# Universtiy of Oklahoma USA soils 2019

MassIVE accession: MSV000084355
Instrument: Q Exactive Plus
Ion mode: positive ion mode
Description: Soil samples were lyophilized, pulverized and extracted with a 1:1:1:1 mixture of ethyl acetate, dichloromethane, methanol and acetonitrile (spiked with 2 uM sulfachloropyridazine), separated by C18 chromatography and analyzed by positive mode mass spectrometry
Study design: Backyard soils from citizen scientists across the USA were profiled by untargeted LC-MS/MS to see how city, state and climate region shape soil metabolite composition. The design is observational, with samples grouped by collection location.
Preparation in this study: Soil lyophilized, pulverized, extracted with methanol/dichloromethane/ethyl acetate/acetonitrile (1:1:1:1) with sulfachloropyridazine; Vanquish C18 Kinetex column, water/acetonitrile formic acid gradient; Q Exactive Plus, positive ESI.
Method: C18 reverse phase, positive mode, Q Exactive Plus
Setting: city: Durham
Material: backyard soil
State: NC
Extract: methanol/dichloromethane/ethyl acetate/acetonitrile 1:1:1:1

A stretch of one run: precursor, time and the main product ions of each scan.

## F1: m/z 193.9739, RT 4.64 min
56.9656:1 58.0658:28 59.0736:2 107.0493:19 135.0440:100 152.9469:1 170.9579:2 176.0705:2

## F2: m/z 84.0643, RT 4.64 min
56.0502:100 67.0549:2 71.8760:4

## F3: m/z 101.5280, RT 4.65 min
56.9655:100 59.0610:1 61.0078:2 70.0131:18 79.0184:52 88.0236:16 97.9917:1

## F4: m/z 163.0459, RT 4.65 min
80.9455:8 84.9602:5 98.9561:2 105.0338:6 116.9663:15 122.0194:7 138.0341:7 139.9821:29 140.0298:100 163.0457:58

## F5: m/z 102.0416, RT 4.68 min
56.9655:100 70.0131:14 79.0184:45 88.0236:22

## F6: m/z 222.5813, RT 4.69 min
54.0346:5 56.9655:14 103.0069:7 158.9696:7 176.9804:100 181.9857:7 188.0230:8 194.9911:15 199.9964:75 202.0387:9

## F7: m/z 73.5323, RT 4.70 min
54.7989:7 56.0503:100 57.0342:36 71.5610:8 71.5643:10

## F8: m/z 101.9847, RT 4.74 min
56.9655:100 70.0131:14 79.0184:54 88.0235:24

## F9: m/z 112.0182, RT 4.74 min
56.9656:59 61.0404:28 68.0081:44 77.0134:100 86.0187:37 88.0045:8 89.0023:81 95.0246:6 98.0074:43

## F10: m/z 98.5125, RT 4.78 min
56.9655:100 70.0656:2

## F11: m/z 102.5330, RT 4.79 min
56.9655:100 70.0132:14 79.0184:45 88.0235:23

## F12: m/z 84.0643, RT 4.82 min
56.0502:100 67.0547:3 68.0140:3

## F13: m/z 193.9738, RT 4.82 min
56.9655:1 58.0658:26 59.0736:1 107.0493:19 135.0440:100 152.9466:2 170.9573:1 176.0703:2

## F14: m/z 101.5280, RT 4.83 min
56.9655:100 59.0610:2 61.0078:2 70.0131:18 79.0183:52 88.0235:15 97.9916:1

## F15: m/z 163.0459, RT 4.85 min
80.9455:7 84.9602:5 98.9558:2 105.0337:4 116.9664:12 122.0192:7 138.0342:8 139.9821:19 140.0297:100 163.0457:55

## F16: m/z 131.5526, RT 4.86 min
60.9871:3 69.0705:4 78.9975:6 80.9932:6 86.0968:54 97.0080:13 99.0036:54 104.0089:4 120.0237:2 122.0193:100

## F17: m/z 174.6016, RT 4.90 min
56.9655:12 58.9611:19 84.9601:100 92.9500:35 99.0035:13 99.9873:17 102.9704:12 113.9637:23 122.0192:20 141.9590:14

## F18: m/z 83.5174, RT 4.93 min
56.0501:100 73.3499:23

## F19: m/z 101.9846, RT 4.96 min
56.9655:100 61.0079:1 70.0131:13 79.0184:47 88.0235:22

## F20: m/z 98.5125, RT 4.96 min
56.9655:100 70.0658:2

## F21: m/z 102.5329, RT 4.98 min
56.9655:100 70.0130:11 79.0184:44 88.0236:20

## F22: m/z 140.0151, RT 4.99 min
56.9655:32 58.9387:2 71.0394:6 74.0970:100 85.0846:2 98.0714:2 114.0890:8 116.9653:3 116.9735:11

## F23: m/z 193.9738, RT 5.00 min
58.0658:25 59.0737:1 107.0494:18 135.0440:100 170.9575:1 176.0703:2

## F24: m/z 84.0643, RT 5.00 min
55.0549:3 56.0502:100 67.0549:2

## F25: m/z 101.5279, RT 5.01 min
56.9655:100 59.0610:2 61.0079:2 70.0132:17 79.0184:52 88.0236:16 97.9917:1

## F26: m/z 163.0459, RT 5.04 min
80.9455:9 84.9602:5 98.9563:2 105.0336:5 116.9664:14 122.0192:7 138.0341:7 139.9821:25 140.0297:100 163.0458:58

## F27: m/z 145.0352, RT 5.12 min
60.9872:5 62.9298:2 78.9976:7 84.9600:2 97.0079:11 104.0089:4 121.9662:6 122.0193:100 140.0294:2 145.0351:13

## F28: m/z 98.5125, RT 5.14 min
56.9655:100 70.0657:3

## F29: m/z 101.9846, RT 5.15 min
56.9655:100 70.0131:12 70.9655:2 79.0184:53 88.0236:24

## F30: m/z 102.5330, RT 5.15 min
56.9655:100 61.0080:2 70.0132:10 79.0184:47 88.0236:22 96.9406:1

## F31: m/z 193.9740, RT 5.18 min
56.9656:2 58.0658:25 91.0546:4 107.0493:19 135.0440:100 152.9473:2 170.9574:2 176.0705:2 192.0327:3

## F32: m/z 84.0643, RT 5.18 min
56.0502:100 58.9130:3 62.9290:3 67.0637:3

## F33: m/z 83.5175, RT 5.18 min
56.0502:100 73.0388:23 79.1108:24

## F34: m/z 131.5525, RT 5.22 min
60.9872:3 69.0706:4 78.9976:5 80.9931:4 86.0969:59 97.0079:11 99.0036:52 104.0088:3 120.0238:1 122.0193:100

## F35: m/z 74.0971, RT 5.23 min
56.0502:25 57.0342:13 57.0704:1 59.9365:1 72.1709:1 74.0970:100

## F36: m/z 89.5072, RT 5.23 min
61.0290:21 69.1022:3 72.0450:16 72.0814:100

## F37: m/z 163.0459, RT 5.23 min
80.9457:7 84.9602:6 98.9560:3 105.0338:5 116.9661:10 122.0193:6 138.0341:7 139.9822:19 140.0298:100 163.0459:55

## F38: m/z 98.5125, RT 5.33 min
56.9655:100 70.0657:2

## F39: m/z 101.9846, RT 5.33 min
56.9655:100 61.0080:1 70.0132:12 79.0184:47 88.0236:23

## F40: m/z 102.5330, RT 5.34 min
50.0017:1 56.9655:100 61.9591:1 70.0131:12 79.0184:37 88.0236:17 90.9571:1

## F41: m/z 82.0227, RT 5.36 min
56.9655:100 65.0538:3 73.0271:3

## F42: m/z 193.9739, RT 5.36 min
56.9654:1 58.0658:25 59.0738:1 107.0494:20 135.0441:100 151.0623:1 152.9471:3 166.0861:1 170.9572:3 176.0704:3

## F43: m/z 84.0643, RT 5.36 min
56.0502:100

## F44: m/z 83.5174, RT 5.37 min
56.0502:100 78.9058:24

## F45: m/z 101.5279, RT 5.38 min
56.9655:100 59.0610:2 61.0078:2 70.0131:17 79.0183:50 88.0235:16 97.9916:1

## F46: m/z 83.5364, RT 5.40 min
56.0503:100 72.4982:25

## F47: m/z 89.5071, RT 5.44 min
61.0291:25 70.0657:5 72.0451:13 72.0814:100

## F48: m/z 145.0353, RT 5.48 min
60.9871:4 62.9297:3 78.9976:6 84.9602:2 97.0079:11 104.0088:4 121.9663:7 122.0193:100 140.0298:2 145.0352:19

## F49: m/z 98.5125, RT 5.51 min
56.9655:100 57.0454:2 70.0657:3

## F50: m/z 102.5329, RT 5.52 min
56.9655:100 58.9616:2 61.0079:2 62.8969:1 70.0133:5 79.0184:41 88.0236:25

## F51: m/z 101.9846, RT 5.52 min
56.9655:100 70.0132:19 79.0184:51 88.0236:20

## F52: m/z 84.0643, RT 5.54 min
56.0502:100

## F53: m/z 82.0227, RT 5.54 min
53.0351:3 56.9655:100

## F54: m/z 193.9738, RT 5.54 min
56.9655:1 58.0658:28 107.0493:18 135.0439:100 152.9469:2 170.9572:3 176.0703:2

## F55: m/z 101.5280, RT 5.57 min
56.9655:100 59.0610:3 61.0078:2 70.0131:16 79.0183:48 88.0235:16 97.9916:1

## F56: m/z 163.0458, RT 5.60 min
76.9285:1 80.9456:5 84.9602:5 105.0338:5 116.9664:9 122.0192:7 138.0342:7 139.9822:15 140.0298:100 163.0457:53

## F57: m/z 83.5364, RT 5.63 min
50.6204:19 51.1585:21 56.0502:100 60.4151:18 72.1719:27

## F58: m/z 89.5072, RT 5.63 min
61.0291:18 72.0451:14 72.0814:100 87.0041:3

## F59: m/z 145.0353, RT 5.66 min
60.9872:3 62.9297:4 78.9976:7 84.9602:3 97.0080:12 104.0088:4 121.9663:8 122.0193:100 140.0293:2 145.0352:19

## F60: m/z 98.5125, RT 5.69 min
56.9655:100 57.0453:2 70.0658:3 71.0833:1

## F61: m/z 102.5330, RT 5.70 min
56.9655:100 70.0131:12 70.0317:7 79.0184:50 88.0235:16

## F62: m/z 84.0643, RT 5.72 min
56.0502:100 56.9360:3 67.0550:3

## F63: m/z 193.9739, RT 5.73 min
56.9656:2 58.0658:25 107.0493:19 135.0440:100 152.9472:2 170.9574:2 176.0705:2

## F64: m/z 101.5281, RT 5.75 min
56.9655:100 59.0610:3 61.0077:1 70.0131:16 79.0183:50 88.0235:16 97.9916:2

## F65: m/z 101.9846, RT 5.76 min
56.9655:100 61.0079:1 70.0131:15 79.0184:53 88.0236:27

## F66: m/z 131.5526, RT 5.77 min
60.9872:3 69.0704:5 78.9977:6 80.9929:5 86.0969:75 97.0079:12 99.0036:50 104.0089:3 120.0240:3 122.0193:100

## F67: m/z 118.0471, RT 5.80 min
55.0550:10 58.0658:53 59.0736:53 72.0813:100

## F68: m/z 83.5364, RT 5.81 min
56.0502:100 78.8883:43

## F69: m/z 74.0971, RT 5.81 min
56.0502:23 57.0341:10 57.0705:1 74.0970:100

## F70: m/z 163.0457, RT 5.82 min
80.9456:6 84.9601:6 105.0339:6 107.0854:2 116.9662:8 122.0193:7 138.0340:6 139.9820:12 140.0297:100 163.0458:53

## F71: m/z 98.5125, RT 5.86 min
56.9655:100 57.0454:2 70.0657:3 71.0497:1

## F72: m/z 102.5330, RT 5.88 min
55.9494:2 56.9655:100 70.0133:12 79.0184:40 88.0237:23

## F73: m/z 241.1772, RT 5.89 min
56.9656:3 57.0708:2 70.9818:5 84.9600:11 95.0857:2 176.9808:7 199.9963:44 218.0074:23 223.0132:2 241.1770:100

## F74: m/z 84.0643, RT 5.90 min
56.0502:100 79.0096:3

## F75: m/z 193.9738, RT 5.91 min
58.0658:23 107.0493:17 135.0440:100 152.9468:3 170.9577:3 176.0701:2

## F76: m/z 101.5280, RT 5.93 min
56.9654:100 59.0610:3 61.0077:2 70.0130:15 79.0183:49 88.0235:16 97.9916:2

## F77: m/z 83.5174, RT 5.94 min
56.0503:100 63.9692:62 72.3742:66 75.3534:52 80.8203:63

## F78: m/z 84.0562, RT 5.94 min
56.0502:96 84.0559:100

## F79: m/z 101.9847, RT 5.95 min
56.9655:100 70.0131:17 79.0184:52 88.0236:20

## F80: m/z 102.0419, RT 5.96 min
56.9655:100 70.0131:15 79.0184:48 88.0235:27

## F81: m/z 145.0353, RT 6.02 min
60.9872:4 62.9297:7 78.9975:6 84.9601:2 97.0079:12 104.0089:5 121.9662:14 122.0193:100 140.0299:2 145.0351:22

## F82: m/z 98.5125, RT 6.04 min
56.9655:100 57.0456:3 70.0658:3

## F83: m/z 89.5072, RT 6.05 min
61.0292:18 70.0657:7 72.0450:17 72.0813:100

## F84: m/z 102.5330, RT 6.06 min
56.9655:100 70.0132:13 79.0183:38 88.0235:19

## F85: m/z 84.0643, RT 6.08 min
56.0502:100 59.8907:3 74.1084:3

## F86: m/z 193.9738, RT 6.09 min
56.9654:1 58.0658:24 107.0493:16 130.0165:1 135.0440:100 152.9466:2 170.9572:2 176.0703:3 193.9740:1

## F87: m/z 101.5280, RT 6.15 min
56.9655:100 59.0610:4 61.0078:1 70.0131:15 79.0183:47 88.0235:16 97.9917:2

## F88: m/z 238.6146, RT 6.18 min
56.9655:100 153.0565:34 162.0616:45 172.0824:37 181.0877:27 187.1117:68 204.1053:20 213.1093:32 218.1013:26 227.1063:45

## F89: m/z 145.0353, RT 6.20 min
60.9873:3 62.9297:7 78.9976:6 84.9601:2 97.0079:14 104.0088:4 120.0238:2 121.9662:17 122.0193:100 145.0351:21

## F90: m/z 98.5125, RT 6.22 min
56.0501:1 56.9655:100 57.0455:2 70.0656:2

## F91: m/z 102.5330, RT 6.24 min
56.9655:100 60.0057:1 70.0132:9 79.0184:38 88.0235:17

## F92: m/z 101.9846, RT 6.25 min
56.9655:100 61.0078:2 70.0130:15 79.0184:48 88.0235:21

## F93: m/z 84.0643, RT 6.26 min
56.0502:100 69.0581:3

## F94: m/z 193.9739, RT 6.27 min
58.0658:23 107.0494:16 135.0440:100 149.0591:2 152.9469:3 170.9573:2 176.0704:3

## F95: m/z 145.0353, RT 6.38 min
60.9872:4 62.9297:8 78.9976:5 84.9600:3 97.0079:13 103.9557:3 104.0090:4 121.9662:22 122.0193:100 145.0351:25

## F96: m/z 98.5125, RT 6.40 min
56.9655:100 57.0454:4 70.0658:4 74.9759:1 81.0703:1

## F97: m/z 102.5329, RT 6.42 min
56.9655:100 70.0133:11 79.0184:42 84.0832:1 88.0235:17

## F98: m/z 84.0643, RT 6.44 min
56.0502:100 56.9180:2

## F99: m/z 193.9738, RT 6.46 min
58.0658:26 59.0738:1 107.0493:20 135.0440:100 152.9469:2 170.9577:3 176.0704:2

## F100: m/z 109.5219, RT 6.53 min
68.9939:2 69.0453:3 72.9377:4 77.9992:14 86.0067:4 87.0044:100 90.9480:3 96.0096:13 98.0142:2 99.0137:2
